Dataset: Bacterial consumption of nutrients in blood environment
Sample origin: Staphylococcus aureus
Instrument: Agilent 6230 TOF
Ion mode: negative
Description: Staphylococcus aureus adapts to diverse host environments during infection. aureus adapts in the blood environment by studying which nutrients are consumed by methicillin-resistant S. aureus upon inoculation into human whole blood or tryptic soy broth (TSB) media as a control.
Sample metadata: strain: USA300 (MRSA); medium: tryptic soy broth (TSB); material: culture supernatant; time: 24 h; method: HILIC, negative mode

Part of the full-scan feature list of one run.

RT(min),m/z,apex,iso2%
5.29,931.919,2.2e4,-
5.29,255.131,2.2e4,-
5.29,999.906,1.7e4,-
5.29,760.408,1.6e4,-
5.29,1067.894,1.5e4,-
5.29,794.401,1.5e4,-
5.29,726.414,1.5e4,-
5.29,1135.881,1.5e4,-
5.29,896.383,1.4e4,-
5.29,692.420,1.3e4,-
5.29,828.396,1.3e4,-
5.29,391.107,1.3e4,-
5.29,930.375,1.2e4,-
5.29,998.364,1.2e4,-
5.29,658.428,1.1e4,-
5.29,799.031,1.1e4,-
5.29,459.094,1.1e4,-
5.29,527.081,1.1e4,-
5.29,323.119,1.0e4,-
5.29,663.056,9.7e3,-
5.29,1101.891,9.2e3,-
5.29,897.924,7.9e3,-
5.29,829.940,7.0e3,-
5.29,761.952,6.8e3,-
5.29,1169.876,6.5e3,-
5.29,828.899,6.2e3,-
5.29,862.882,5.9e3,-
5.29,624.433,5.5e3,-
5.29,140.987,5.2e3,-
5.29,1100.852,5.2e3,-
5.31,633.324,1.7e4,-
5.31,862.389,1.3e4,-
5.31,1066.349,1.0e4,-
5.31,292.139,9.7e3,-
5.31,360.127,6.4e3,-
5.31,512.272,5.8e3,-
5.31,496.102,5.6e3,-
5.31,998.863,5.4e3,-
5.33,701.312,1.0e4,-
5.33,602.241,7.9e3,-
